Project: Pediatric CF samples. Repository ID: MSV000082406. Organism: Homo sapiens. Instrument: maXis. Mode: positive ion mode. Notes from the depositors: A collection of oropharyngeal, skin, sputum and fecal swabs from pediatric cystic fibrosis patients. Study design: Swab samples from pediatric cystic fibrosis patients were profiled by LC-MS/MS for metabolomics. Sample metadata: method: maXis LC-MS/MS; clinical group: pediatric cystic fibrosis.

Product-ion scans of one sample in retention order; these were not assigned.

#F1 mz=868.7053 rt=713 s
strong (>30%): 255.2275 866.6696 868.7056
medium (5-30%): 133.0844 134.0900 183.2071 212.9778 256.2335 304.2361 331.1481 351.2667 386.3149 545.3479 569.3004 864.6622 865.6860 865.7134 866.5591

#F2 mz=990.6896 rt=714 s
strong (>30%): 987.2156 987.7127 988.2150 988.7048 990.6779
medium (5-30%): 117.0868 157.1190 173.1120 215.1403 233.1723 244.1620 302.2090 447.2937 505.3405 621.4221 795.5457 911.6130 986.6919

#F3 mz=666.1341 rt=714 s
strong (>30%): 663.5530 664.5565
medium (5-30%): 115.0711 117.0868 175.1296 233.1739 291.2166 363.2561 380.2444 389.2554 409.2635 438.2911 447.2921 448.3001 505.3325 525.3453 563.3774 621.4177

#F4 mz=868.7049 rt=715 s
strong (>30%): 255.2282 868.7172
medium (5-30%): 101.0928 211.2016 220.2181 256.2340 275.1616 299.2545 397.2607 553.3436 581.4184 711.5709 733.6423 842.3141 864.6641 865.6672 865.7648 866.6733

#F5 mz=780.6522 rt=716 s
strong (>30%): 255.2305
medium (5-30%): 99.0378 177.1100 209.1129 227.1252 231.1746 256.2300 283.2626 287.1963 297.2756 777.5834 778.5710 778.6721 780.6482
weak (<5%): 135.1403 158.9607 361.2928 367.2234

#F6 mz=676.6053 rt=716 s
strong (>30%): 337.1035 365.1336
medium (5-30%): 283.2600 338.1054 366.1384
weak (<5%): 226.9512 243.0963 284.2657 307.2605 325.2626 365.2567 673.4973 674.5051

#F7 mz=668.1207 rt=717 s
strong (>30%): 175.1322 186.1201 233.1701 389.2450 438.2893 447.2918 505.3340 563.3872 621.4150 664.5529 665.5607 666.5717 668.1216
medium (5-30%): 117.0874 157.1172 291.2177 409.2640 602.5037

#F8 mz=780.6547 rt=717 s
strong (>30%): 255.2277
medium (5-30%): 127.1418 133.0807 145.0954 177.1135 239.1476 256.2351 283.2639 297.2736 409.2664 461.2939 499.3690 511.4102 645.4725 766.8654 778.5457 778.5751 780.6570

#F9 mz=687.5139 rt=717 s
strong (>30%): 403.2458 684.5560 687.5068
medium (5-30%): 125.0978 195.0961 226.9510 252.2675 283.2647 297.2738 389.2431 401.2315 515.4242 666.6343 667.7847 668.1420 684.4734 685.5074 685.5375

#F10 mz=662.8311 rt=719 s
strong (>30%): 117.0872 157.1199 175.1287 215.1415 233.1719 244.1634 291.2112 309.2731 310.2790 311.2900 389.2486 409.2692 447.2892 505.3344 563.3719 621.4141
medium (5-30%): 197.1080 506.3357

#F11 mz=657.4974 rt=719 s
strong (>30%): 309.2756
medium (5-30%): 175.1271 310.2766 311.2912 641.5718 654.5212 655.4985 657.5064
weak (<5%): 117.0861 186.1216 215.1570 233.1717 338.1036 339.1073 365.1333 459.3643 505.3328 621.4292

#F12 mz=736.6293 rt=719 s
strong (>30%): 255.2293 283.2610 297.2738
medium (5-30%): 109.0929 125.0930 222.1701 234.1801 256.2257 284.2601 327.1954 351.2002 453.2988 454.2917 467.3582 479.3534 480.3103 733.5612 736.6211

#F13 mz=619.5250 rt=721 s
strong (>30%): 619.5266
medium (5-30%): 333.2009 617.4737
weak (<5%): 121.0865 143.0837 199.1452 225.1030 275.1578 309.2684 310.2741 311.2877 319.1944 320.1980 327.2314 334.2017 337.1057 395.3620 396.3692

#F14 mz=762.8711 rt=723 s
strong (>30%): 117.0868 157.1179 175.1289 186.1188 215.1420 233.1730 273.1860 291.2152 389.2551 447.2924 467.3072 505.3298 563.3750 621.4150 679.4601 737.5048 759.5682 760.5793

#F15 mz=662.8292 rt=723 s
strong (>30%): 117.0870 175.1311 186.1214 233.1724 309.2758 389.2475 447.2883 505.3297 506.3358 563.3686 621.4113
medium (5-30%): 115.0698 157.1193 176.1365 273.1855 311.2913 409.2630 448.2978

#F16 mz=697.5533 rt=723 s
strong (>30%): 695.5706 697.5462
medium (5-30%): 121.0556 131.0685 152.1097 160.1170 183.0973 207.1288 256.2320 383.2183 384.2141 385.2345 386.2280 411.2431 413.2711 442.3080 631.4728 695.5355

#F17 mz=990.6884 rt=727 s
strong (>30%): 175.1299 244.1628 273.1840 987.2076 987.7109 988.2078 988.7109 990.6901
medium (5-30%): 157.1192 215.1407 291.2175 302.2062 360.2487 447.2911 563.3750 621.4229 737.4996 795.5421

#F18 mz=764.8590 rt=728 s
strong (>30%): 117.0873 157.1185 175.1299 233.1721 496.3231 505.3305 737.5005 764.8572
medium (5-30%): 273.1848 389.2493 409.2658 438.2873 438.7902 447.2899 563.3845 621.4157 679.4614 738.5112

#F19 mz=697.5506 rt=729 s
strong (>30%): 695.5731 697.5538
medium (5-30%): 127.0708 170.1271 191.1365 283.2621 383.2225 385.2297 386.2833 387.2495 415.2776 439.3298 627.4865 631.4779 632.4739 680.6475 694.5364 694.5892

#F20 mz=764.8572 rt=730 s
strong (>30%): 99.0756 117.0867 157.1178 175.1291 186.1215 215.1430 233.1712 291.2174 389.2475 409.2656 438.2815 447.2922 467.3053 505.3349 563.3732 679.4608 737.5012 764.8559

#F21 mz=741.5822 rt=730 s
strong (>30%): 739.6068 741.5806
medium (5-30%): 255.2294 256.2408 329.2069 337.1041 403.2455 447.2833 453.2949 455.2688 455.3157 456.3221 488.8189 602.5039 603.5034 604.5081 738.5551 738.6369

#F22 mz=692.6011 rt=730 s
strong (>30%): 255.2278
medium (5-30%): 115.0810 147.1125 151.1080 226.9470 227.1978 256.2310 257.2377 283.2634 284.2576 297.2721 309.2739 404.2477 667.4473 667.7855 668.1188 668.4417 689.5279

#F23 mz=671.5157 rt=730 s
strong (>30%): 387.2486 602.5211 667.7840 668.1128 668.4531 669.1268 671.5153
medium (5-30%): 108.0868 261.1039 309.2779 366.1350 371.2830 388.2501 603.5203 668.8074 669.4514 669.5074 669.5641

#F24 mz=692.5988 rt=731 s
strong (>30%): 255.2278
medium (5-30%): 137.1236 181.1155 186.1278 256.2308 283.2598 284.2687 297.2787 379.1506 398.3275 411.2886 435.2953 439.2791 667.4490 667.7786 668.1316 689.5264 690.5352

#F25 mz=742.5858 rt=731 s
strong (>30%): 739.6015 740.5817 742.5812
medium (5-30%): 200.9500 215.1761 255.2331 299.9578 308.2637 325.3015 385.2240 395.3718 397.3739 401.2462 455.3134 496.8320 551.4873 667.4413 739.5544

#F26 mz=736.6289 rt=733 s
strong (>30%): 255.2284
medium (5-30%): 256.2321 283.2574 736.6246
weak (<5%): 155.1361 177.1076 226.9508 239.1463 284.2611 297.2745 319.1997 421.3069 443.2746 448.3138 453.2884 602.5053 734.5916 734.6295

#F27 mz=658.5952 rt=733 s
strong (>30%): 309.2759
medium (5-30%): 157.1190 310.2814 311.2927 329.2264 343.2190 359.2180 361.2338 438.2891 621.4238 655.4885 655.5370 656.5109
weak (<5%): 175.1320 233.1740 278.1797 409.2527 447.2941

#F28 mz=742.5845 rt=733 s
strong (>30%): 739.5840 740.5975 742.5862
medium (5-30%): 87.0509 123.1100 177.1585 226.9471 227.1752 315.2571 351.2937 362.9155 427.2775 429.2566 452.2751 455.3044 617.5099 674.5688 738.5871

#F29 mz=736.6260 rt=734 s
strong (>30%): 255.2298 256.2308
medium (5-30%): 133.0803 283.2639 297.2789 299.2525 453.2965 736.6290
weak (<5%): 179.1083 191.0986 226.9477 291.2073 412.2964 455.2835 733.5765 733.6114 733.8272 734.6564

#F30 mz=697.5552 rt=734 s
strong (>30%): 697.5579
medium (5-30%): 133.0967 207.1356 383.2203 387.2617 401.2253 415.2787 631.4664 632.4730 695.5688
weak (<5%): 171.0257 233.0730 283.2786 411.2551 413.2721 530.5228 636.4981 694.5846

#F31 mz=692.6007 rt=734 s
strong (>30%): 255.2300
medium (5-30%): 215.1424 256.2344 283.2607 297.2772 298.2812 369.2492 405.2452 622.5452 667.4366 667.7872 668.1216 689.5121 690.5525 692.6083
weak (<5%): 139.1077 216.1449 411.2520

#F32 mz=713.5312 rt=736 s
strong (>30%): 401.2274 713.5298
medium (5-30%): 93.0698 143.0873 298.9760 304.1891 309.2788 367.3493 374.3120 402.2275 403.2371 429.2541 645.5027 667.4589 710.5795 710.6226 710.8115 711.5599

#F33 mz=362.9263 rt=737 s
strong (>30%): 105.0294 163.0718
medium (5-30%): 90.9704 142.0205 149.0923 158.9609 164.0760 179.1017 241.2140 243.0958 268.3165 284.2849
weak (<5%): 165.1360 186.2209 210.1594 213.0055 228.9520 324.1869

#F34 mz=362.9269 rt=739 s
strong (>30%): 105.0291 163.0753
medium (5-30%): 90.9737 106.0333 109.0960 158.9586 163.1571 164.0805 165.0745 225.0312 361.1589 361.2199 361.2504

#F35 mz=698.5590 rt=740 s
strong (>30%): 698.5619
medium (5-30%): 87.0431 119.0856 121.0966 159.0282 181.0437 187.1447 255.2298 275.1524 283.2550 309.2853 383.2136 387.2505 388.2484 631.4802 695.5126 695.5734 696.5313

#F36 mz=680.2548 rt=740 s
strong (>30%): 337.1022 365.1346
medium (5-30%): 338.1061 366.1378
weak (<5%): 115.0758 367.1414 385.2346

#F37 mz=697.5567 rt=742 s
strong (>30%): 697.5573
medium (5-30%): 255.2310 387.2450 695.5211 695.5745
weak (<5%): 97.0958 158.9620 250.1100 261.1942 271.2050 290.0984 307.2577 327.2296 413.2985 439.3231 560.4987 694.6100 695.8114

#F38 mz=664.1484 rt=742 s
strong (>30%): 108.0808 117.0859 157.1220 175.1274 233.1704 311.2924 312.2961 365.1394 389.2510 409.2661 438.2807 447.2949 496.3336 503.3160 505.3285 563.3674 661.4981 662.5188

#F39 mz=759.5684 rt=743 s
strong (>30%): 115.0714 117.0875 157.1180 175.1297 215.1401 233.1721 244.1642 291.2164 447.2944 563.3740 621.4217 679.4503 737.4966
medium (5-30%): 186.1192 389.2522 438.2824 505.3329 757.5759

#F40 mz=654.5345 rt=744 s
strong (>30%): 337.1023 338.1057
medium (5-30%): 309.2734 339.1088 651.5524 654.5344
weak (<5%): 255.2301 261.2437 317.1699 340.1016 365.1360 369.2468 371.2449 373.2375 651.4816 652.5130 652.5594

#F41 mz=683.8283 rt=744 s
strong (>30%): 117.0879 157.1183 175.1287 233.1695 337.1030 338.1039 365.1302 366.1358 367.1402 438.2870 447.2916 563.3728 621.4146 666.6331
medium (5-30%): 115.0719 387.2258 505.3297 681.5511

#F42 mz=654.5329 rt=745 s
strong (>30%): 337.1024 338.1057
medium (5-30%): 309.2754 339.1118 654.5318
weak (<5%): 183.0992 195.0987 317.1695 345.2406 369.2357 370.2474 651.5472 652.5463

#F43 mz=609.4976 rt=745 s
strong (>30%): 609.5016
medium (5-30%): 90.9716 105.0696 125.0881 127.0678 226.9463 239.1015 267.1582 283.2590 299.1624 309.2990 311.1949 312.1989 325.2086 329.1998 337.1014 471.3872 607.4830

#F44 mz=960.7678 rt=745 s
strong (>30%): 309.2772
medium (5-30%): 99.0781 207.1249 310.2777 311.2779 687.4852 956.6714 957.7300 958.6882 958.7806 960.7668
weak (<5%): 137.1289 310.3146 319.2366 441.3563 551.4474 556.8823 956.7947

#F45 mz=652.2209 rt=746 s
strong (>30%): 337.1024
medium (5-30%): 255.2284 338.1049
weak (<5%): 339.1072

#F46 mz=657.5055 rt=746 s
strong (>30%): 309.2773 311.2884 317.1725 654.5316 657.5128
medium (5-30%): 310.2797 315.1536 318.1733 339.1005 343.2221 345.1991 371.2485 401.2654 402.2558 564.3824 591.4246 653.5287 655.5447

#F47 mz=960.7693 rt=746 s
strong (>30%): 309.2758 960.7644
medium (5-30%): 117.0901 145.1042 155.0913 163.0927 226.9431 255.1969 307.2710 310.2756 369.3535 381.2982 472.3785 706.6221 795.5377 957.6840 957.7797 958.6784

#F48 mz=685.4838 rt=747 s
strong (>30%): 115.0714 117.0881 157.1192 175.1316 215.1404 233.1707 291.2167 380.2425 389.2475 438.2917 447.2956 496.3269 505.3322 563.3804 621.4166 679.4655
medium (5-30%): 666.6387 680.4633

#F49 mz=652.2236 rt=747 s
strong (>30%): 337.1035
medium (5-30%): 338.1072
weak (<5%): 255.2285 339.1092

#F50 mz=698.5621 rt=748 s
strong (>30%): 695.5778 696.5863 698.5607
medium (5-30%): 92.0576 120.9820 226.9528 251.1257 282.2756 307.2505 319.2243 383.2260 387.2438 388.2197 413.2654 413.3040 415.2847 519.3175 621.4271

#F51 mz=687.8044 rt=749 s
strong (>30%): 117.0885 233.1736 389.2469 409.2641 447.2927 467.3100 679.4587 685.4352 687.8067
medium (5-30%): 175.1316 283.2602 313.1965 438.2910 503.3175 554.3747 563.3818 666.6404 680.4641

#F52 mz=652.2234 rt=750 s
strong (>30%): 337.1025
medium (5-30%): 255.2287 338.1062
weak (<5%): 256.2315 339.1051

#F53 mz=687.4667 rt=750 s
strong (>30%): 685.4333 687.4639
medium (5-30%): 117.0864 175.1296 186.1217 215.1413 233.1728 389.2493 390.2520 409.2639 438.2841 447.2910 505.3338 563.3706 621.4116 679.4592 680.4632 685.5227

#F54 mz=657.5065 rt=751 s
strong (>30%): 283.2616 309.2774 317.1688 654.5413 655.5335
medium (5-30%): 188.1533 256.1814 311.2922 343.2199 345.1964 345.2396 347.2116 371.2553 373.2350 373.2667 401.2582 653.5272 657.5065

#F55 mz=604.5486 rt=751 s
strong (>30%): 255.2302 256.2319
medium (5-30%): 119.0825 125.0927 148.1170 158.9643 213.1671 218.9231 227.2049 275.1568 282.1536 283.2562 297.2815 307.0798 309.2783 319.2281 365.1347 366.1287

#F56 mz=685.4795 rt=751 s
strong (>30%): 117.0861 157.1203 175.1311 186.1218 215.1452 233.1739 244.1615 291.2147 331.2151 380.2440 389.2485 438.2883 447.2910 505.3348 563.3758 621.4097 679.4597 680.4651

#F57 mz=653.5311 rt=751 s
strong (>30%): 337.1021 653.5306
medium (5-30%): 338.1077 651.5536
weak (<5%): 339.1049

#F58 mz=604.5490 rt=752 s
strong (>30%): 255.2299 283.2593
medium (5-30%): 97.0957 137.1244 175.0342 177.1068 199.1570 205.1612 243.1774 256.2326 309.3083 332.8543 365.1332 366.1353 367.1390 417.2401 601.4183 602.5668

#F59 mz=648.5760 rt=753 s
strong (>30%): 255.2291 337.1025
medium (5-30%): 256.2332 283.2631 338.1054
weak (<5%): 319.1850

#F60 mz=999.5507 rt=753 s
strong (>30%): 337.1030
medium (5-30%): 338.1079 685.4359
weak (<5%): 339.1096 686.4363
